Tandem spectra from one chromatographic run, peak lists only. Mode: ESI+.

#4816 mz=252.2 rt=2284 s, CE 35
mass	207.1	208.1	211.0	175.1
Abund	1000	113	73	49

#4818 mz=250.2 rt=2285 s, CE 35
mass	173.0	114.9	174.1	117.1	175.0	100.9	230.9
Abund	1000	336	122	112	83	66	49

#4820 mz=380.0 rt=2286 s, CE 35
mass	311.9	310.9	309.9	313.0
Abund	1000	424	172	122

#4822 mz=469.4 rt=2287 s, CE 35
mass	235.2	451.1	452.1	450.0	423.9	459.0	382.1	337.2	423.0	428.0
Abund	1000	792	481	429	425	303	258	244	230	216

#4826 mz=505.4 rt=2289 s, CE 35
mass	271.3	459.1	487.3	486.2	431.9	495.4	430.5	469.2	468.1	488.2
Abund	1000	588	529	490	271	268	226	212	163	155

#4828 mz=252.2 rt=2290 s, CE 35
mass	207.1	211.0	208.1	175.0
Abund	1000	107	62	60

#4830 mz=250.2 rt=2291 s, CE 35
mass	173.0	115.0	117.1	174.0	175.0	101.0	231.0
Abund	1000	313	114	89	63	62	44

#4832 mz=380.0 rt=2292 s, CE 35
mass	312.0	311.0	310.0	313.0
Abund	1000	413	141	139

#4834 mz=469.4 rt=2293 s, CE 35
mass	451.1	302.2	235.2	452.1	450.0	395.8	427.1	433.2	445.2	307.1
Abund	1000	968	932	928	910	493	458	453	426	418

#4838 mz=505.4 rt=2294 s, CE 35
mass	271.3	487.2	486.5	459.2	494.9	343.1	325.2	431.3	488.2	430.4
Abund	1000	927	744	660	563	438	400	356	349	302

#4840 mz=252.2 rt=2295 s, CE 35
mass	207.1	210.9	208.2	175.1
Abund	1000	63	55	51

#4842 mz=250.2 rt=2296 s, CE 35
mass	173.0	115.0	117.0	174.1	175.0	101.1	231.0
Abund	1000	294	108	104	65	57	47

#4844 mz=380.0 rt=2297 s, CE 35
mass	311.9	311.0	310.0	313.0
Abund	1000	447	148	135

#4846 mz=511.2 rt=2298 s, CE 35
mass	494.1	349.1	493.2	492.2	466.2	429.2	467.2	495.1	475.0	477.8
Abund	1000	639	619	549	378	269	258	223	214	212

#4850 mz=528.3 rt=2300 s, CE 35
mass	510.3	509.2	511.0	491.3	492.6	483.1	339.0	485.7	495.2	518.3
Abund	1000	867	531	189	184	171	159	159	148	143

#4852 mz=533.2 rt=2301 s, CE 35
mass	357.3	358.2
Abund	1000	132

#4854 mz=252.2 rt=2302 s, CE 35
mass	207.0	208.0	175.0	211.0
Abund	1000	89	73	70

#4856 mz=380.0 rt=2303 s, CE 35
mass	312.0	311.0	310.0	313.0
Abund	1000	390	223	126

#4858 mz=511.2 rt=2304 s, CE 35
mass	494.2	492.0	467.2	493.3	478.2	437.2	466.3	424.2	450.1	438.1
Abund	1000	822	698	697	566	358	295	294	293	278

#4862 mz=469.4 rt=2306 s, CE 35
mass	271.0	382.3	235.3	450.3	451.2	380.2	381.4	452.1	373.2	438.3
Abund	1000	838	556	508	484	472	420	333	319	312

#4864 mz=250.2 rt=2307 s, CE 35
mass	173.0	115.0	117.0	174.1	175.1	101.0	231.0
Abund	1000	313	115	83	77	63	52

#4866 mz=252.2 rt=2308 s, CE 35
mass	207.0	208.0	211.0	175.0
Abund	1000	105	81	42

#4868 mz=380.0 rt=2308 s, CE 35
mass	312.0	311.0	310.0	312.9
Abund	1000	444	187	122

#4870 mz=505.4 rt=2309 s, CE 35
mass	486.2	487.0	459.2	431.0	488.1	271.2	460.2	495.3	329.3	461.1
Abund	1000	978	649	610	596	541	453	430	418	375

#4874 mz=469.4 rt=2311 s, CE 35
mass	270.9	451.2	293.1	438.0	235.2	201.2	452.3	450.2	432.9	381.5
Abund	1000	982	836	714	662	577	474	446	377	365

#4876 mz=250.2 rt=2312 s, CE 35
mass	173.0	115.0	117.0	174.0	175.1	101.1	231.0
Abund	1000	320	131	95	69	56	52

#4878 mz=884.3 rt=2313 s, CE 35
mass	452.0	433.0	287.1	272.1	289.8	594.9	866.2
Abund	1000	302	265	238	154	105	58

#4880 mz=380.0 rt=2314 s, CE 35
mass	312.0	311.0	310.0	313.1
Abund	1000	392	165	124

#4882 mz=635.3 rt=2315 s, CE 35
mass	458.9	211.0	423.1	441.0	424.7	193.2
Abund	1000	299	78	74	48	42

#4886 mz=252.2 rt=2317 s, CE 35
mass	207.1	208.1	175.1
Abund	1000	97	63

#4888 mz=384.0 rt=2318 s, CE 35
mass	339.9	268.0	298.8	314.9	355.7	314.0	342.8	340.9
Abund	1000	496	418	332	206	172	114	51

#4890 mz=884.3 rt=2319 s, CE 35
mass	452.0	433.0	272.0	287.1	290.0	594.9
Abund	1000	260	238	228	134	97

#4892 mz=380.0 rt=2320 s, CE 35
mass	311.9	311.0	309.9	313.0
Abund	1000	432	269	124

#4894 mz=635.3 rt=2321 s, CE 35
mass	458.9	211.2	493.5	423.1	616.9	441.0
Abund	1000	274	125	64	43	42

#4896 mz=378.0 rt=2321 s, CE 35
mass	310.0	309.0	311.0	308.0
Abund	1000	135	103	58

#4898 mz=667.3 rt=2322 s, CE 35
mass	635.2	510.1	636.2	511.2	452.2	496.0	478.0	617.2	631.1	599.2
Abund	1000	790	345	187	147	103	103	71	69	50

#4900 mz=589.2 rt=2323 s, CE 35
mass	559.0	323.1	311.1	541.0	523.1	401.1	505.1	335.1	560.2	291.1
Abund	1000	326	270	261	238	82	77	76	75	50

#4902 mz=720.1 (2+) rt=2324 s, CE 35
mass	579.7	440.1	598.8	878.6	732.6
Abund	1000	310	150	104	67

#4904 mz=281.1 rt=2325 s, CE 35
mass	147.1	239.0	237.0	249.2
Abund	1000	77	72	45

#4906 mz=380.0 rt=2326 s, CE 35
mass	312.0	311.0	310.0	312.9
Abund	1000	427	187	136

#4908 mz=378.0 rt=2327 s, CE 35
mass	310.0	309.2	311.0	308.0
Abund	1000	214	112	48

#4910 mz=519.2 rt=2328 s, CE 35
mass	343.0	501.1	325.2	251.1	483.1	233.0	367.1	427.1	307.1	215.3
Abund	1000	708	602	205	151	97	91	68	68	52

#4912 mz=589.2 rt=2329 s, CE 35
mass	559.0	323.2	311.1	541.1	523.1	505.1	401.2	335.2	365.2	419.1
Abund	1000	326	286	232	215	79	78	60	43	41

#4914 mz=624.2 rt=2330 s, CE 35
mass	588.8	559.0	506.8	541.1	523.1	361.0	311.1	323.2	560.1	590.0
Abund	1000	703	211	175	137	99	85	72	66	62

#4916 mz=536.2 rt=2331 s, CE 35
mass	518.7	342.9	501.0	325.2
Abund	1000	283	210	47

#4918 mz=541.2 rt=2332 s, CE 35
mass	365.2	479.2	523.2	366.2	407.3	480.2	481.3	291.1	524.2	505.3
Abund	1000	262	160	131	82	80	65	65	42	41

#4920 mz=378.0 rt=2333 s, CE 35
mass	310.0	309.2	311.0	308.2
Abund	1000	251	112	51

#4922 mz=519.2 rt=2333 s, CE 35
mass	343.1	501.0	325.2	483.1	251.0	233.1	427.0	367.2	215.2	307.2
Abund	1000	759	576	166	158	98	78	65	51	49

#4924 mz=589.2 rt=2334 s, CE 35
mass	559.1	323.1	311.1	523.0	541.1	401.2	505.1	560.1	419.1	335.2
Abund	1000	323	297	251	221	107	90	80	77	73

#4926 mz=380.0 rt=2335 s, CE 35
mass	311.9	310.9	309.9	312.9
Abund	1000	423	171	126

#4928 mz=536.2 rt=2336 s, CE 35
mass	518.8	501.1	342.9	325.1	407.2	483.1
Abund	1000	463	370	180	96	69

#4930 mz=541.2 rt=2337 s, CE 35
mass	365.1	479.3	366.2	407.2	523.2	480.3	481.2	291.1	303.2	461.3
Abund	1000	392	214	156	152	141	122	73	52	47

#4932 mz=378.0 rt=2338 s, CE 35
mass	310.0	309.2	311.1	308.1
Abund	1000	226	122	60

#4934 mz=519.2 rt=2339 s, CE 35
mass	501.0	325.2	343.0	483.1	251.1	233.1	427.0
Abund	1000	621	495	216	104	62	57

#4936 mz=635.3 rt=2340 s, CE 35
mass	211.1	193.1	425.0	459.0	406.9	388.9	440.9	540.7	248.9	231.0
Abund	1000	615	427	376	324	275	230	176	128	111

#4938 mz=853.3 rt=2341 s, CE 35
mass	433.0	287.1	573.1	572.2	571.3	555.1
Abund	1000	985	336	172	50	44

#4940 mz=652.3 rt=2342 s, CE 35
mass	424.8	193.1	406.8	458.8	440.9	211.1	388.9	635.0	249.0	231.0
Abund	1000	664	604	548	363	308	297	272	185	156

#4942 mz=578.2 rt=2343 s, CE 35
mass	432.9	367.3	297.9	547.4	287.2	521.0	549.9	431.1	397.4	560.5
Abund	1000	355	290	167	144	112	98	97	91	79

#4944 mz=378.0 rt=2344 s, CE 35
mass	309.9	309.1	311.0	308.1
Abund	1000	198	152	65

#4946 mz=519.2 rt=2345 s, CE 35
mass	501.0	325.2	342.9	483.1	251.1
Abund	1000	566	358	145	47

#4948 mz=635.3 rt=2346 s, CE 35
mass	211.2	424.9	193.1	459.1	440.8	406.9	388.9	458.5	230.9	617.2
Abund	1000	837	724	576	540	499	402	247	193	182

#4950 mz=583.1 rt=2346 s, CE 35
mass	303.0
Abund	1000

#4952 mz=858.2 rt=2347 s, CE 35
mass	576.3	577.1	838.2	575.1	695.1	840.2	839.4	812.2	415.2	725.0
Abund	1000	976	552	492	473	472	391	286	283	201

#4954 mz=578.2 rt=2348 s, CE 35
mass	297.9	432.9	431.1	426.9	367.2	280.3
Abund	1000	317	66	61	54	41

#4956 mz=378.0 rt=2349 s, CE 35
mass	310.0	309.2	310.9	308.0
Abund	1000	201	118	48

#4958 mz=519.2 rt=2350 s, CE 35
mass	501.1	325.2	343.0	483.2	427.0	251.0	373.3
Abund	1000	556	299	173	55	50	49

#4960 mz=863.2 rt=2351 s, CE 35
mass	582.9	581.0	582.0	466.9	418.9	351.0	848.6	565.1	563.2
Abund	1000	804	539	121	89	85	70	57	40

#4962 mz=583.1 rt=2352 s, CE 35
mass	303.1
Abund	1000

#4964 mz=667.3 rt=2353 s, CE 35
mass	635.2	636.2	510.2	452.2	617.2	496.0
Abund	1000	309	107	99	50	44

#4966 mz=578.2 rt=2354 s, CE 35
mass	298.0	433.2	367.2	549.4	431.1	280.6	569.3	287.2	432.0	547.4
Abund	1000	424	163	120	107	78	68	66	57	51

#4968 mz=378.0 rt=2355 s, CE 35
mass	310.0	309.0	311.0
Abund	1000	130	110

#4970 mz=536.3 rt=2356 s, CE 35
mass	407.2	408.2	519.0	390.1	518.4	176.1	387.3	501.0
Abund	1000	168	85	78	59	55	50	49

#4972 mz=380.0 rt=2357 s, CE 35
mass	312.0	311.0	310.0	312.9
Abund	1000	427	164	115

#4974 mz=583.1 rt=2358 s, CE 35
mass	303.1	418.9	466.9	441.4	565.1	563.0	553.5	554.5
Abund	1000	57	55	53	52	51	49	47

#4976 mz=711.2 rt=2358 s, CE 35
mass	287.2	535.0	269.1	517.0	693.1	288.1	570.7	311.1
Abund	1000	282	131	94	73	63	61	46

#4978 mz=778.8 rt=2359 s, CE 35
mass	765.6	764.0	756.7	743.1	710.9	648.6	657.5	645.4	762.0	737.3
Abund	1000	480	426	409	348	275	262	241	228	166

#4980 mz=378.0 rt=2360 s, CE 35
mass	310.0	309.2	311.0	308.0
Abund	1000	277	135	56

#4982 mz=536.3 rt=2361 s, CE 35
mass	407.1	408.2	387.2	390.2	176.1	519.1
Abund	1000	165	104	90	45	44

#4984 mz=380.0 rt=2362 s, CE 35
mass	312.0	311.0	310.0	313.0
Abund	1000	443	175	115

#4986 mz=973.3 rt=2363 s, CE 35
mass	954.4	932.2	930.0	957.0	904.6	806.6	955.1	952.3	948.9	888.1
Abund	1000	798	692	632	568	505	502	443	399	337

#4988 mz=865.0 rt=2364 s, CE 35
mass	850.5	848.7	852.6	844.9	828.5	819.8	833.4	826.3	849.6	834.5
Abund	1000	487	450	387	317	233	213	196	159	157

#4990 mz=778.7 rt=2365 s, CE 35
mass	765.5	763.9	743.2	766.2	741.1	751.8	761.8	757.3	744.3	764.8
Abund	1000	791	514	456	343	338	302	266	257	255

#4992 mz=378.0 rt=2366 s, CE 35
mass	310.0	309.2	311.0	308.0
Abund	1000	213	150	52

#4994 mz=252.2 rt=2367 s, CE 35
mass	207.1	208.0	211.1	175.1	206.5
Abund	1000	108	80	67	49

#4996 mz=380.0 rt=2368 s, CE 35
mass	312.0	311.0	310.0	313.0
Abund	1000	388	168	131

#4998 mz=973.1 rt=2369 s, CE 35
mass	954.5	931.9	904.5	955.2	908.4	959.3	931.1	948.5	889.1	956.2
Abund	1000	967	898	726	627	601	538	523	470	468

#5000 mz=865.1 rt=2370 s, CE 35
mass	850.6	852.5	848.9	833.5	842.9	844.3	683.8	835.9	845.4	853.2
Abund	1000	780	611	420	415	338	246	246	233	230

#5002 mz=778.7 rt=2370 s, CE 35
mass	765.6	764.0	710.8	756.9	745.5	759.8	657.2	763.3	645.5	431.1
Abund	1000	602	240	228	196	158	141	128	110	103

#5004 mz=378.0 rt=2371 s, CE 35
mass	310.0	309.1	311.0	308.0
Abund	1000	200	133	51

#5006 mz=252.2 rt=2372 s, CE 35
mass	207.1	208.1	211.1	175.1
Abund	1000	98	88	74

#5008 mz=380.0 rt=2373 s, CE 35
mass	312.0	311.0	310.0	313.0
Abund	1000	370	172	114

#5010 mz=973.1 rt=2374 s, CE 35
mass	954.9	931.8	888.2	908.2	953.9	948.2	942.0	952.6	889.1	930.6
Abund	1000	702	624	507	484	414	404	399	381	348

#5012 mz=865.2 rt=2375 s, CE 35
mass	850.3	852.7	836.0	833.6	848.7	828.5	817.5	711.1	838.9	756.8
Abund	1000	608	388	340	325	220	209	208	195	187

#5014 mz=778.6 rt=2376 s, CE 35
mass	765.7	763.9	657.3	743.4	766.3	751.2	648.4	756.6	755.3	710.9
Abund	1000	550	221	219	210	179	174	165	164	159

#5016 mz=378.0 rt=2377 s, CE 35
mass	310.0	309.2	311.0	308.0
Abund	1000	240	124	53

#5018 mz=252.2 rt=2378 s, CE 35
mass	207.1	211.0	208.1	175.2
Abund	1000	100	81	67

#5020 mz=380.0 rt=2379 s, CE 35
mass	311.9	311.0	310.0	313.0
Abund	1000	425	137	110

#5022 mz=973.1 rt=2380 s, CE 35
mass	888.6	955.1	952.3	954.4	956.5	958.8	905.0	953.1	919.4	908.1
Abund	1000	870	692	687	660	657	647	623	561	460

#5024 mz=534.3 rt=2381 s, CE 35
mass	387.2	388.3	405.1	516.2
Abund	1000	200	109	46

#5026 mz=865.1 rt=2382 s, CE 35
mass	850.5	848.8	833.6	852.8	756.9	827.0	841.0	851.9	849.8	835.6
Abund	1000	494	433	366	334	294	289	268	236	233

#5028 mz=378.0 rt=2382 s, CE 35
mass	310.0	309.2	311.0	308.1
Abund	1000	229	118	51

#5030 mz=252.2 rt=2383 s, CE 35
mass	207.1	208.1	211.1	175.1	195.0
Abund	1000	77	69	55	45

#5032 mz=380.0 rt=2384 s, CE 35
mass	311.9	311.0	310.0	313.0
Abund	1000	449	198	120

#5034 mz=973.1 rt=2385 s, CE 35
mass	954.7	932.4	875.1	930.2	888.2	948.2	913.9	952.7	953.5	958.9
Abund	1000	303	268	244	224	218	215	209	208	178

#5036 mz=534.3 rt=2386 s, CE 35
mass	387.3	388.2	405.1	516.2
Abund	1000	177	117	43

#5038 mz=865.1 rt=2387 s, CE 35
mass	852.3	848.5	850.5	841.1	833.8	649.1	845.5	806.6	711.0	831.3
Abund	1000	601	485	341	315	230	228	207	200	193

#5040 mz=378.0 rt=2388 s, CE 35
mass	310.0	309.2	311.0	308.0
Abund	1000	233	118	50

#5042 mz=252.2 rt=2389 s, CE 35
mass	207.1	208.1	175.1	211.1
Abund	1000	94	51	45

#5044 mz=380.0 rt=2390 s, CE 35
mass	312.0	311.0	310.0	313.0
Abund	1000	406	151	112

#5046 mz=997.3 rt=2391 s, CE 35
mass	565.1	403.1	385.2	566.2
Abund	1000	242	182	162

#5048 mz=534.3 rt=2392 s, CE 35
mass	387.2	388.2	405.1	516.2
Abund	1000	202	140	61

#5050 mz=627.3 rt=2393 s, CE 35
mass	609.1	447.2	285.2	464.9	446.5	302.9	315.2	607.3	464.2
Abund	1000	976	473	254	131	104	100	71	66

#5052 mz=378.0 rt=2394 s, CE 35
mass	310.0	309.2	311.1	308.0
Abund	1000	250	123	45

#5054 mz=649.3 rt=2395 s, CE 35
mass	487.2	605.2	488.2	443.2	606.3	631.3	365.2	444.3
Abund	1000	395	209	138	114	50	49	40

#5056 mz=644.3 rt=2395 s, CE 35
mass	609.2	447.2	464.8	626.8	333.1	285.2	488.1	626.1
Abund	1000	479	431	424	176	134	70	60

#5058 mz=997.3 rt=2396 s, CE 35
mass	565.2	403.1	385.2	566.2	404.1	386.2
Abund	1000	260	202	164	56	40

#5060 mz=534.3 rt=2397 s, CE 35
mass	387.3	388.2	405.1	516.2
Abund	1000	202	164	72

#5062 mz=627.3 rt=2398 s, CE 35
mass	447.1	609.1	285.3	464.9	303.1
Abund	1000	824	394	216	68

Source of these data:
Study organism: Lotus japonicus
MS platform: LTQ-FT (Thermo Fisher Scientific)
Sample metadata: ecotype: B-129; tissue: leaf; organism: Lotus japonicus
Study: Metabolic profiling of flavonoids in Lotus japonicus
